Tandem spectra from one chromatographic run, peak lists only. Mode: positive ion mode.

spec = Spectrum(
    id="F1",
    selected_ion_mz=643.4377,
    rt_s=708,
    mzs=np.array([272.207, 315.147, 316.122, 456.271, 459.198, 465.303, 467.243, 468.147, 481.272, 511.325, 525.169, 525.402, 528.197, 529.224, 530.245, 531.216, 537.266, 555.333, 557.185, 580.237, 581.350, 599.289, 600.281, 601.311, 614.287, 624.280, 625.264, 632.678]),
    intensities=np.array([74, 121, 72, 138, 203, 94, 108, 91, 97, 101, 104, 95, 109, 1000, 681, 288, 217, 141, 119, 71, 167, 358, 182, 123, 81, 200, 160, 73])
)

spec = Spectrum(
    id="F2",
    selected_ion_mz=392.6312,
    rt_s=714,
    mzs=np.array([135.111, 149.055, 159.073, 172.048, 173.058, 174.107, 197.003, 213.166, 225.080, 251.030, 252.150, 265.071, 266.153, 267.134, 268.141, 269.169, 303.215, 308.261, 309.232, 321.138, 323.129, 333.093, 334.152, 349.356, 373.184, 373.372, 375.302, 376.264]),
    intensities=np.array([237, 347, 483, 1000, 218, 831, 216, 235, 222, 213, 385, 199, 282, 456, 415, 304, 300, 205, 302, 362, 194, 342, 217, 317, 750, 396, 583, 196])
)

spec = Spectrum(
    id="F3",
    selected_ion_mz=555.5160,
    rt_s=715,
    mzs=np.array([277.080, 279.073, 293.162, 301.928, 315.210, 371.123, 372.104, 375.272, 401.416, 425.397, 441.265, 442.085, 449.209, 467.167, 493.253, 494.225, 503.469, 511.200, 512.252, 515.305, 521.386, 526.322, 527.897, 535.524, 536.334, 537.376, 538.335, 539.389]),
    intensities=np.array([129, 119, 176, 130, 149, 221, 144, 122, 120, 127, 151, 309, 230, 301, 595, 134, 160, 569, 391, 167, 254, 148, 111, 164, 263, 567, 1000, 298])
)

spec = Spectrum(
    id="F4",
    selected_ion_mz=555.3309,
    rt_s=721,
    mzs=np.array([177.064, 198.991, 218.898, 221.120, 265.020, 270.945, 283.160, 315.236, 327.109, 363.084, 369.230, 371.177, 372.176, 377.184, 449.248, 465.136, 465.458, 493.232, 495.256, 509.267, 510.297, 511.309, 512.218, 536.371, 537.285, 538.250, 539.217, 553.107]),
    intensities=np.array([223, 141, 246, 194, 158, 242, 190, 334, 162, 121, 113, 1000, 178, 151, 112, 156, 274, 178, 140, 439, 174, 430, 191, 514, 301, 422, 253, 168])
)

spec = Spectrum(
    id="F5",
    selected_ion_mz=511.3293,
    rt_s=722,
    mzs=np.array([177.047, 183.110, 221.052, 222.148, 265.051, 271.237, 274.924, 294.960, 315.147, 315.322, 316.083, 320.964, 327.129, 328.154, 375.224, 377.176, 385.302, 399.139, 421.429, 449.271, 465.030, 465.310, 466.388, 467.187, 488.201, 491.314, 493.210, 494.410]),
    intensities=np.array([257, 96, 121, 102, 99, 129, 87, 87, 146, 158, 205, 97, 1000, 149, 90, 109, 250, 161, 95, 109, 136, 201, 137, 373, 91, 104, 376, 86])
)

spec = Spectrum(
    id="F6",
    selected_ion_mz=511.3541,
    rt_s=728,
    mzs=np.array([177.023, 255.053, 272.163, 272.997, 284.053, 298.116, 327.092, 327.291, 328.225, 335.034, 379.068, 399.173, 405.149, 423.307, 432.210, 449.299, 465.208, 466.167, 467.211, 468.207, 476.396, 491.178, 491.429, 492.256, 493.172, 494.058, 495.228, 501.055]),
    intensities=np.array([124, 171, 364, 129, 116, 170, 338, 392, 216, 261, 240, 298, 160, 176, 173, 229, 261, 191, 1000, 254, 126, 195, 204, 237, 120, 220, 167, 170])
)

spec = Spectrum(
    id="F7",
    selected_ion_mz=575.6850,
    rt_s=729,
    mzs=np.array([191.080, 259.061, 272.209, 301.167, 313.294, 332.076, 339.231, 343.106, 416.236, 427.241, 428.222, 444.104, 461.897, 477.211, 489.271, 511.329, 530.291, 532.319, 533.175, 542.311, 555.258, 556.405, 557.257, 557.534, 558.494, 559.241, 565.258, 567.397]),
    intensities=np.array([465, 424, 424, 599, 540, 561, 377, 398, 381, 394, 400, 504, 393, 1000, 452, 506, 695, 792, 587, 543, 453, 721, 997, 458, 390, 988, 359, 503])
)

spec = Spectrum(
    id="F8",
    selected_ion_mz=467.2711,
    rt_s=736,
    mzs=np.array([177.086, 269.085, 283.178, 299.159, 308.114, 311.186, 312.213, 313.346, 318.147, 349.201, 361.130, 377.073, 379.061, 405.293, 406.185, 407.256, 414.397, 419.809, 421.229, 422.679, 423.240, 424.252, 432.345, 447.326, 449.248, 450.244, 451.289, 457.214]),
    intensities=np.array([130, 191, 163, 132, 255, 219, 128, 172, 186, 277, 130, 165, 173, 475, 139, 476, 145, 125, 306, 166, 1000, 132, 159, 128, 490, 367, 158, 165])
)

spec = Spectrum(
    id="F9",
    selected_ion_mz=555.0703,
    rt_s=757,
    mzs=np.array([222.010, 263.116, 311.233, 313.256, 317.095, 371.174, 376.233, 387.167, 405.272, 406.095, 419.167, 420.178, 423.227, 451.241, 467.288, 493.073, 493.286, 509.345, 510.332, 511.267, 512.360, 535.437, 536.211, 536.398, 537.152, 537.419, 538.302, 545.648]),
    intensities=np.array([193, 179, 352, 328, 153, 230, 593, 172, 237, 175, 643, 230, 250, 237, 240, 214, 206, 199, 327, 396, 214, 521, 413, 388, 234, 236, 1000, 162])
)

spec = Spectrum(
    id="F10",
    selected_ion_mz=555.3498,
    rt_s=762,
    mzs=np.array([221.178, 282.117, 283.094, 292.980, 327.068, 337.002, 353.181, 359.151, 393.337, 405.269, 423.155, 427.110, 449.306, 491.084, 493.138, 494.149, 511.172, 512.175, 514.090, 519.100, 523.959, 536.050, 536.958, 537.348, 538.323, 539.398, 544.803, 553.186]),
    intensities=np.array([206, 176, 283, 258, 234, 174, 343, 214, 216, 238, 296, 182, 192, 201, 186, 175, 1000, 216, 387, 172, 187, 199, 361, 457, 471, 503, 316, 377])
)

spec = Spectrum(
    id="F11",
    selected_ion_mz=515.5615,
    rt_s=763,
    mzs=np.array([350.203, 391.224, 395.288, 396.245, 411.341, 427.139, 435.290, 436.284, 457.277, 496.310]),
    intensities=np.array([72, 31, 1000, 119, 34, 30, 238, 55, 78, 39])
)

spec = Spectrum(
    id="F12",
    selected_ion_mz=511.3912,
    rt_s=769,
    mzs=np.array([215.047, 271.119, 301.177, 327.162, 339.207, 349.031, 371.130, 377.099, 411.184, 413.147, 427.256, 430.286, 431.278, 436.214, 439.380, 449.205, 451.176, 453.340, 455.211, 465.359, 467.257, 491.236, 492.176, 492.422, 492.826, 493.316, 495.234, 503.553]),
    intensities=np.array([219, 175, 299, 243, 174, 183, 186, 221, 268, 239, 245, 207, 226, 407, 193, 174, 478, 176, 375, 157, 1000, 363, 199, 340, 236, 822, 425, 195])
)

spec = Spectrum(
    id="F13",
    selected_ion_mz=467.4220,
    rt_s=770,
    mzs=np.array([239.065, 265.035, 283.119, 293.128, 295.221, 333.102, 339.179, 349.222, 353.300, 361.053, 378.305, 398.334, 405.294, 420.162, 421.386, 423.212, 425.149, 425.289, 436.305, 441.120, 444.761, 445.242, 445.994, 447.351, 448.282, 449.223, 451.242, 465.251]),
    intensities=np.array([202, 199, 239, 266, 302, 238, 179, 321, 272, 213, 415, 224, 407, 203, 432, 925, 278, 176, 407, 174, 228, 204, 254, 796, 725, 1000, 443, 183])
)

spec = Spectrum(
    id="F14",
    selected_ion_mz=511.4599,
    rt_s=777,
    mzs=np.array([315.022, 327.189, 335.372, 367.197, 369.312, 371.269, 377.209, 377.392, 378.261, 394.241, 412.217, 413.162, 423.152, 427.993, 436.524, 439.258, 449.209, 450.169, 455.181, 466.497, 467.185, 468.234, 477.234, 483.522, 493.089, 493.375, 494.379, 509.345]),
    intensities=np.array([87, 208, 93, 154, 96, 102, 93, 89, 146, 94, 133, 268, 229, 131, 97, 104, 199, 108, 105, 87, 650, 165, 123, 109, 286, 1000, 535, 91])
)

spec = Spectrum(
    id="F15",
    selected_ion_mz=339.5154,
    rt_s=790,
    mzs=np.array([153.170, 157.098, 163.167, 167.143, 171.057, 177.120, 181.150, 185.082, 191.166, 195.132, 199.120, 209.154, 213.098, 223.161, 227.167, 237.147, 241.224, 251.172, 255.182, 269.179, 283.175, 303.263, 304.258, 321.299, 322.295]),
    intensities=np.array([38, 51, 35, 32, 44, 32, 47, 48, 49, 36, 69, 39, 76, 68, 78, 40, 97, 37, 95, 47, 58, 317, 86, 1000, 238])
)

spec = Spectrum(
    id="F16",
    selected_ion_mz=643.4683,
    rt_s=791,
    mzs=np.array([265.083, 309.091, 343.248, 360.335, 373.053, 391.261, 415.147, 494.311, 499.193, 511.169, 512.256, 528.304, 537.325, 555.226, 556.276, 558.232, 559.209, 581.333, 599.351, 600.355, 613.459, 624.243, 625.001, 625.361, 625.920, 626.394, 627.190, 641.321]),
    intensities=np.array([50, 54, 109, 57, 45, 45, 170, 94, 43, 60, 66, 66, 66, 45, 64, 52, 48, 79, 257, 64, 60, 73, 296, 1000, 78, 266, 52, 135])
)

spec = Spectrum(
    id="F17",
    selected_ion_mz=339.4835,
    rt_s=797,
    mzs=np.array([109.101, 121.071, 128.126, 135.160, 148.997, 153.155, 163.118, 177.044, 181.152, 185.060, 193.116, 205.257, 213.220, 221.108, 227.122, 237.179, 241.139, 252.174, 254.069, 255.194, 260.247, 265.077, 302.072, 303.290, 304.276, 320.230, 321.267, 322.237]),
    intensities=np.array([77, 64, 62, 46, 38, 37, 86, 38, 61, 77, 39, 63, 54, 43, 77, 43, 87, 38, 42, 68, 47, 54, 52, 808, 122, 365, 1000, 120])
)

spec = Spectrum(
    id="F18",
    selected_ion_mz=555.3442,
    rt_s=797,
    mzs=np.array([255.072, 327.144, 328.187, 343.125, 511.160, 535.311, 536.311, 536.548, 537.356, 538.415, 539.303]),
    intensities=np.array([41, 126, 31, 55, 78, 39, 45, 31, 1000, 272, 37])
)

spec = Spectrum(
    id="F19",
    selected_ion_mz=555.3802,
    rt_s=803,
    mzs=np.array([255.184, 327.177, 338.991, 357.397, 371.262, 393.257, 420.804, 449.181, 468.241, 477.267, 479.210, 490.492, 493.252, 494.101, 497.013, 507.116, 511.248, 522.274, 523.400, 528.948, 531.617, 534.455, 535.257, 536.548, 537.337, 538.392, 539.250, 546.750]),
    intensities=np.array([468, 236, 211, 116, 156, 173, 132, 252, 209, 130, 292, 169, 150, 179, 142, 180, 789, 197, 161, 117, 137, 186, 147, 183, 1000, 435, 281, 181])
)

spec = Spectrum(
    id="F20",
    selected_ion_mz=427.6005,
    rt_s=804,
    mzs=np.array([162.014, 171.034, 175.226, 188.933, 257.104, 282.978, 286.147, 297.165, 301.118, 303.099, 309.195, 326.082, 333.334, 339.183, 357.263, 366.131, 367.121, 367.359, 367.773, 381.325, 391.203, 392.261, 398.242, 407.268, 408.356, 409.273, 410.424, 411.381]),
    intensities=np.array([55, 57, 79, 77, 88, 67, 78, 70, 102, 63, 61, 92, 54, 61, 65, 66, 78, 106, 95, 73, 73, 53, 62, 184, 213, 593, 1000, 259])
)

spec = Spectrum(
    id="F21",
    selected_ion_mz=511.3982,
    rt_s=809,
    mzs=np.array([173.070, 211.022, 224.899, 227.179, 228.053, 256.266, 265.899, 284.242, 327.128, 339.135, 341.124, 361.229, 384.210, 387.242, 411.311, 427.366, 449.102, 463.983, 465.324, 465.870, 466.266, 467.204, 474.285, 477.387, 493.359, 494.141, 495.332, 500.740]),
    intensities=np.array([268, 173, 243, 186, 169, 354, 188, 349, 257, 213, 195, 208, 175, 224, 278, 174, 290, 202, 407, 161, 210, 1000, 260, 420, 993, 345, 187, 176])
)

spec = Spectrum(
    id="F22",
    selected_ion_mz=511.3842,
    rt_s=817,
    mzs=np.array([227.150, 228.146, 256.217, 257.217, 283.243, 311.303, 323.089, 327.147, 340.239, 361.231, 377.296, 415.678, 416.490, 427.222, 449.087, 449.343, 466.367, 467.282, 468.298, 483.276, 487.459, 487.961, 492.213, 492.399, 493.222, 494.285, 494.445, 495.361]),
    intensities=np.array([163, 198, 935, 80, 1000, 548, 98, 98, 96, 119, 141, 132, 81, 103, 147, 138, 109, 360, 152, 123, 84, 92, 137, 164, 502, 228, 88, 172])
)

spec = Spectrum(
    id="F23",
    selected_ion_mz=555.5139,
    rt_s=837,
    mzs=np.array([293.334, 318.272, 361.144, 379.125, 398.022, 423.182, 445.371, 453.213, 493.138, 494.209, 508.495, 511.215, 512.198, 515.235, 517.332, 519.324, 520.198, 521.241, 527.230, 529.397, 536.305, 536.651, 537.212, 538.446, 539.344, 539.581, 543.804, 544.398]),
    intensities=np.array([170, 172, 350, 467, 211, 245, 186, 176, 235, 166, 220, 1000, 263, 297, 174, 860, 239, 292, 309, 179, 421, 183, 174, 703, 571, 216, 216, 211])
)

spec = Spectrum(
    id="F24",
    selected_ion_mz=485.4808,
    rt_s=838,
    mzs=np.array([176.084, 191.053, 212.990, 215.085, 219.022, 255.125, 256.084, 308.991, 330.272, 335.209, 337.240, 371.303, 375.147, 422.178, 426.178, 431.272, 438.270, 441.411, 447.834, 452.128, 457.366, 459.150, 461.242, 464.929, 466.357, 467.278, 468.310, 483.550]),
    intensities=np.array([221, 96, 103, 112, 200, 1000, 168, 148, 125, 133, 186, 110, 171, 134, 144, 193, 197, 154, 309, 158, 214, 155, 297, 168, 505, 209, 400, 207])
)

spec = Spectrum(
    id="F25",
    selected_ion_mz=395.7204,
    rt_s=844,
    mzs=np.array([125.110, 199.090, 211.092, 213.261, 227.083, 237.034, 241.091, 251.144, 252.224, 253.216, 269.187, 270.205, 271.207, 279.189, 281.309, 283.208, 293.167, 294.168, 297.183, 307.268, 311.227, 312.232, 325.261, 335.232, 337.191, 377.308, 378.277, 379.277]),
    intensities=np.array([42, 44, 42, 54, 41, 59, 124, 256, 63, 70, 412, 65, 137, 41, 44, 113, 376, 116, 89, 176, 1000, 235, 174, 48, 41, 802, 237, 46])
)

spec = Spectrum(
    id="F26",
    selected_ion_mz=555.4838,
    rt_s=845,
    mzs=np.array([244.210, 259.053, 269.236, 271.252, 284.201, 285.272, 322.241, 363.241, 371.178, 386.116, 387.397, 393.059, 449.208, 469.403, 491.366, 493.179, 497.367, 510.303, 511.179, 518.403, 521.365, 523.421, 535.300, 536.455, 537.335, 538.419, 539.082, 539.637]),
    intensities=np.array([214, 200, 259, 167, 212, 319, 186, 198, 202, 174, 171, 337, 249, 232, 254, 214, 449, 328, 1000, 215, 204, 198, 174, 606, 230, 492, 168, 253])
)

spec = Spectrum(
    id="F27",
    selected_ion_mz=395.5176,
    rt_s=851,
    mzs=np.array([182.046, 185.100, 187.211, 195.049, 197.103, 237.072, 251.119, 253.216, 255.151, 267.141, 269.125, 270.121, 271.153, 279.193, 283.155, 293.207, 294.145, 297.203, 307.191, 311.179, 321.231, 323.168, 325.222, 335.215, 337.173, 376.348, 377.271, 378.277]),
    intensities=np.array([78, 54, 80, 52, 62, 59, 229, 85, 62, 69, 312, 63, 172, 69, 76, 311, 53, 66, 177, 932, 89, 60, 249, 99, 70, 107, 1000, 91])
)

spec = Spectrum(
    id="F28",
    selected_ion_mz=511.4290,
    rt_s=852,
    mzs=np.array([198.973, 220.897, 229.056, 255.109, 256.174, 283.109, 284.197, 303.038, 311.189, 361.182, 373.740, 379.090, 410.202, 423.289, 451.263, 453.272, 464.179, 467.160, 468.201, 473.361, 477.194, 477.434, 481.261, 490.935, 491.189, 492.409, 493.278, 509.309]),
    intensities=np.array([237, 125, 223, 446, 124, 184, 142, 198, 147, 219, 157, 278, 186, 137, 115, 138, 140, 1000, 187, 211, 200, 161, 130, 121, 161, 234, 267, 141])
)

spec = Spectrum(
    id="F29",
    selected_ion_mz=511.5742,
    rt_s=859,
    mzs=np.array([142.928, 221.147, 256.223, 283.228, 297.213, 317.228, 321.380, 327.138, 333.272, 361.086, 373.094, 378.991, 379.276, 385.346, 409.149, 413.202, 418.335, 423.134, 467.202, 468.111, 474.403, 476.035, 477.445, 491.164, 492.413, 493.320, 495.258, 509.496]),
    intensities=np.array([156, 174, 185, 171, 167, 127, 205, 376, 132, 283, 109, 127, 120, 186, 108, 1000, 110, 144, 774, 133, 111, 116, 375, 107, 227, 422, 205, 109])
)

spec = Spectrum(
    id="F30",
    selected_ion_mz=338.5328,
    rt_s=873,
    mzs=np.array([107.084, 111.099, 114.068, 121.091, 125.067, 135.092, 138.898, 149.161, 156.023, 163.110, 167.100, 177.129, 184.213, 191.149, 195.056, 205.156, 207.188, 212.173, 219.200, 221.236, 233.087, 240.268, 247.277, 283.105, 303.247, 304.286, 321.288, 322.304]),
    intensities=np.array([40, 85, 35, 73, 67, 106, 36, 70, 43, 170, 37, 45, 68, 90, 36, 99, 65, 87, 48, 35, 38, 110, 40, 37, 837, 210, 1000, 286])
)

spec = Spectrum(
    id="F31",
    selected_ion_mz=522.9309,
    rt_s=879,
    mzs=np.array([270.310, 271.286, 296.238, 298.368, 299.367]),
    intensities=np.array([795, 112, 39, 1000, 215])
)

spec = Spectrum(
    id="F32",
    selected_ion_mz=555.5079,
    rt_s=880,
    mzs=np.array([260.116, 264.835, 275.078, 298.308, 313.101, 314.010, 317.084, 327.186, 328.132, 361.167, 371.172, 412.115, 423.169, 438.397, 449.045, 469.276, 497.241, 511.181, 512.228, 513.330, 519.430, 536.354, 537.513, 538.697, 539.398, 540.303, 552.209, 553.362]),
    intensities=np.array([97, 149, 84, 115, 182, 112, 137, 106, 78, 105, 95, 113, 243, 88, 110, 112, 98, 1000, 136, 209, 95, 129, 152, 196, 124, 87, 99, 132])
)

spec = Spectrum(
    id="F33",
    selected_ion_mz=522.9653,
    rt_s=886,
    mzs=np.array([255.074, 268.315, 270.285, 297.141, 298.335, 322.270, 337.154, 349.229, 367.082, 369.119, 394.159, 406.274, 422.366, 437.282, 447.429, 448.053, 461.110, 463.261, 465.222, 465.428, 467.339, 476.279, 503.185, 504.308, 505.316, 506.219, 507.297, 513.866]),
    intensities=np.array([73, 53, 946, 65, 1000, 71, 60, 50, 49, 54, 48, 67, 59, 54, 52, 54, 69, 92, 132, 104, 53, 70, 81, 59, 95, 185, 359, 53])
)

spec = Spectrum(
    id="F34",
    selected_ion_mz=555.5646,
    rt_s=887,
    mzs=np.array([165.103, 198.991, 255.036, 287.140, 297.216, 298.341, 299.152, 300.178, 301.200, 313.185, 317.065, 327.138, 371.190, 423.032, 444.678, 467.150, 468.190, 493.208, 494.421, 511.200, 511.371, 512.191, 513.462, 519.278, 536.483, 537.210, 553.186, 553.467]),
    intensities=np.array([145, 144, 119, 119, 113, 1000, 215, 157, 110, 201, 124, 190, 214, 130, 238, 302, 250, 309, 184, 707, 213, 216, 127, 159, 251, 122, 196, 151])
)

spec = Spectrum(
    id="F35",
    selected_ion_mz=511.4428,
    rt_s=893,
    mzs=np.array([197.075, 213.148, 221.147, 255.113, 256.205, 265.210, 266.210, 283.320, 317.334, 325.334, 327.115, 329.274, 343.397, 384.303, 396.932, 398.303, 405.116, 415.241, 423.162, 424.209, 449.242, 450.270, 464.250, 467.227, 492.263, 493.359, 495.398, 509.415]),
    intensities=np.array([449, 46, 102, 1000, 273, 46, 48, 134, 58, 69, 127, 47, 76, 72, 67, 62, 66, 57, 70, 154, 130, 72, 47, 319, 81, 177, 57, 70])
)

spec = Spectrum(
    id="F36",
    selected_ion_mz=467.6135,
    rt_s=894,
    mzs=np.array([196.992, 210.162, 228.124, 239.039, 283.061, 283.271, 283.952, 311.054, 315.022, 333.151, 337.305, 354.166, 355.039, 366.147, 379.176, 396.116, 406.281, 407.394, 409.222, 423.203, 424.078, 431.178, 447.215, 448.354, 449.318, 449.482, 450.399, 451.241]),
    intensities=np.array([275, 343, 260, 817, 359, 141, 199, 173, 133, 167, 202, 355, 506, 145, 464, 135, 471, 238, 172, 1000, 154, 137, 137, 618, 428, 134, 168, 278])
)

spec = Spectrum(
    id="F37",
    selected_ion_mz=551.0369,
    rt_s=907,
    mzs=np.array([223.116, 283.216, 296.250, 298.337, 299.334, 343.138, 393.247, 417.742, 467.221, 492.410, 505.362, 512.928, 532.284, 533.219, 534.247, 535.381]),
    intensities=np.array([34, 41, 32, 845, 206, 67, 30, 36, 107, 30, 58, 36, 81, 1000, 354, 44])
)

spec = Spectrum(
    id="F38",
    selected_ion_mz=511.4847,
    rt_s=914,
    mzs=np.array([171.959, 259.115, 283.116, 300.053, 314.147, 340.241, 349.145, 405.264, 406.252, 423.199, 424.116, 443.162, 450.272, 453.146, 459.522, 464.263, 465.713, 467.196, 468.178, 477.651, 478.116, 481.209, 492.162, 493.485, 495.070, 495.328, 500.709, 511.485]),
    intensities=np.array([114, 121, 339, 152, 125, 228, 201, 244, 105, 162, 109, 329, 127, 120, 113, 117, 92, 1000, 256, 111, 147, 129, 139, 254, 203, 172, 149, 129])
)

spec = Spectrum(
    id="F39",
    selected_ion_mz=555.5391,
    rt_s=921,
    mzs=np.array([202.897, 216.897, 259.036, 280.115, 285.180, 287.085, 301.083, 307.085, 314.282, 328.129, 331.267, 342.154, 371.113, 405.160, 413.208, 449.198, 464.303, 467.228, 481.334, 488.961, 493.072, 493.270, 511.224, 512.263, 517.455, 523.178, 537.120, 538.292]),
    intensities=np.array([255, 115, 111, 127, 111, 135, 111, 106, 136, 159, 119, 151, 338, 147, 251, 216, 181, 252, 118, 176, 143, 448, 1000, 352, 253, 112, 111, 118])
)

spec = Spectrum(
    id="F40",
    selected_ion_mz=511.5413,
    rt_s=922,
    mzs=np.array([183.116, 220.961, 256.242, 257.045, 283.104, 326.929, 327.213, 331.053, 369.219, 378.240, 379.149, 383.222, 405.204, 410.368, 423.182, 438.149, 450.023, 451.243, 455.075, 461.190, 465.233, 466.241, 467.154, 468.191, 485.210, 493.148, 494.956, 495.359]),
    intensities=np.array([100, 99, 252, 324, 228, 115, 184, 101, 180, 187, 258, 98, 118, 100, 161, 117, 133, 177, 103, 136, 388, 224, 1000, 436, 120, 126, 169, 128])
)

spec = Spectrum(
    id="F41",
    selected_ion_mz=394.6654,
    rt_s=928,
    mzs=np.array([134.099, 135.096, 282.229, 308.228, 322.221, 323.200, 324.208]),
    intensities=np.array([1000, 95, 65, 42, 251, 379, 50])
)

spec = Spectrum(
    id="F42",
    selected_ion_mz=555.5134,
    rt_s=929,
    mzs=np.array([259.053, 301.147, 327.151, 361.206, 405.175, 411.273, 421.268, 423.147, 424.176, 424.336, 442.272, 449.203, 451.397, 467.190, 469.241, 472.160, 493.224, 494.318, 502.272, 511.190, 512.134, 513.241, 534.806, 536.147, 536.470, 537.175, 545.772, 555.508]),
    intensities=np.array([102, 70, 73, 83, 89, 66, 71, 70, 101, 174, 70, 68, 77, 96, 91, 95, 177, 152, 68, 1000, 155, 77, 91, 73, 201, 187, 94, 116])
)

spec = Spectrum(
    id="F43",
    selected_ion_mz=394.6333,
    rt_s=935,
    mzs=np.array([134.107, 135.067, 251.135, 252.163, 268.150, 269.152, 282.093, 308.157, 322.264, 323.218, 324.156, 337.307]),
    intensities=np.array([1000, 108, 36, 56, 94, 40, 75, 38, 302, 463, 48, 45])
)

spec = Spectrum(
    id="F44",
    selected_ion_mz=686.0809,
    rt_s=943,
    mzs=np.array([273.101, 302.990, 383.147, 404.272, 405.112, 430.929, 449.250, 465.178, 467.054, 489.366, 511.170, 515.350, 553.087, 581.287, 599.237, 599.489, 600.262, 601.243, 612.149, 620.857, 622.209, 625.332, 626.327, 643.297, 644.246, 667.355]),
    intensities=np.array([87, 64, 55, 30, 67, 55, 47, 69, 41, 56, 114, 164, 37, 50, 1000, 49, 448, 31, 40, 41, 55, 140, 47, 174, 46, 41])
)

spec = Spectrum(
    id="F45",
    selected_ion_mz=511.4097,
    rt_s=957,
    mzs=np.array([173.906, 235.022, 238.891, 239.153, 283.111, 284.059, 294.085, 303.147, 327.207, 329.203, 370.151, 379.238, 423.152, 447.334, 449.197, 451.181, 461.147, 463.378, 465.413, 467.197, 468.187, 482.429, 485.271, 491.358, 493.143, 494.243, 497.608, 509.160]),
    intensities=np.array([97, 91, 189, 116, 132, 139, 90, 105, 328, 129, 88, 121, 319, 138, 196, 112, 113, 106, 110, 1000, 247, 96, 197, 189, 100, 269, 103, 140])
)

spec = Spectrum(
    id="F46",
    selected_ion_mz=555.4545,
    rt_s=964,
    mzs=np.array([174.929, 199.178, 257.119, 261.235, 301.207, 311.116, 313.069, 317.116, 327.140, 335.071, 367.147, 371.165, 402.308, 405.270, 424.241, 427.180, 449.397, 464.178, 466.366, 468.170, 499.209, 511.217, 512.185, 526.490, 537.077, 537.866, 538.306, 553.303]),
    intensities=np.array([57, 48, 83, 131, 142, 43, 40, 50, 83, 62, 46, 163, 72, 52, 51, 41, 45, 58, 51, 65, 47, 1000, 145, 54, 92, 64, 47, 54])
)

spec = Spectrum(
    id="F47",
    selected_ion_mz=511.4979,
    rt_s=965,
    mzs=np.array([185.897, 239.225, 243.054, 257.131, 268.334, 283.150, 289.115, 300.178, 311.116, 317.125, 325.200, 357.084, 369.150, 381.085, 387.142, 393.169, 395.177, 405.226, 423.252, 428.277, 449.077, 467.216, 468.197, 470.303, 493.085, 495.191, 495.396, 509.277]),
    intensities=np.array([425, 269, 393, 242, 226, 613, 194, 279, 253, 227, 373, 273, 562, 289, 235, 251, 402, 341, 538, 370, 239, 1000, 441, 208, 274, 500, 297, 280])
)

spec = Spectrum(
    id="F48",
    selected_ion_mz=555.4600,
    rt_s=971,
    mzs=np.array([197.084, 257.074, 270.053, 273.084, 287.053, 288.147, 301.152, 361.201, 398.053, 405.228, 423.113, 449.101, 461.361, 467.201, 468.178, 470.303, 471.366, 478.584, 488.897, 493.148, 505.210, 511.206, 511.319, 512.109, 519.385, 520.422, 521.420, 521.778]),
    intensities=np.array([53, 110, 56, 81, 64, 76, 75, 53, 118, 148, 79, 78, 278, 155, 73, 53, 46, 63, 86, 80, 48, 528, 73, 77, 1000, 373, 117, 58])
)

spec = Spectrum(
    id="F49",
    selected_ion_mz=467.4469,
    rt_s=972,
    mzs=np.array([168.145, 170.991, 180.990, 188.959, 239.110, 240.108, 255.056, 283.123, 311.082, 332.147, 336.109, 354.963, 361.148, 371.241, 374.053, 379.152, 387.151, 405.121, 413.506, 423.220, 436.241, 447.251, 447.492, 448.211, 449.138, 450.428, 450.994, 451.236]),
    intensities=np.array([193, 198, 160, 342, 389, 404, 221, 684, 278, 165, 202, 179, 268, 218, 157, 241, 186, 222, 289, 1000, 158, 345, 307, 203, 338, 163, 154, 433])
)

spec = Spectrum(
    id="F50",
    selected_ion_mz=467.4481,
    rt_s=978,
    mzs=np.array([133.158, 176.866, 183.022, 197.961, 239.110, 283.180, 298.178, 327.085, 330.028, 337.284, 354.954, 356.029, 379.152, 405.216, 405.708, 418.459, 422.203, 423.180, 424.218, 432.147, 446.178, 448.408, 449.101, 449.352, 450.116, 451.297, 451.492, 458.491]),
    intensities=np.array([327, 147, 157, 151, 144, 247, 120, 115, 136, 260, 177, 166, 362, 137, 170, 139, 219, 1000, 241, 185, 219, 259, 187, 136, 294, 299, 125, 184])
)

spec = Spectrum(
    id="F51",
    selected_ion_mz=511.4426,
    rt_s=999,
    mzs=np.array([215.085, 283.091, 284.241, 301.117, 304.116, 305.116, 305.991, 317.084, 346.209, 347.053, 357.301, 361.009, 362.137, 375.053, 405.175, 439.310, 459.335, 464.716, 465.153, 466.419, 467.285, 468.167, 469.398, 477.220, 481.286, 492.232, 493.180, 495.397]),
    intensities=np.array([114, 479, 119, 176, 198, 250, 122, 156, 166, 152, 264, 372, 287, 128, 238, 122, 219, 366, 381, 161, 1000, 399, 280, 128, 236, 277, 129, 214])
)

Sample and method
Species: Fungi
Acquired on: amaZon X
Preparation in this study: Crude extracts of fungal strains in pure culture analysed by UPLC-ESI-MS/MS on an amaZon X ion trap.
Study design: Crude extracts of many fungal strains isolated from plant root endosphere were profiled by UPLC-ESI-MS/MS for chemotaxonomy. Each run is a different strain in pure culture.
Method: UPLC-ESI-MS/MS, amaZon X
Material: crude extract of pure fungal culture
Setting: root endosphere isolate
Data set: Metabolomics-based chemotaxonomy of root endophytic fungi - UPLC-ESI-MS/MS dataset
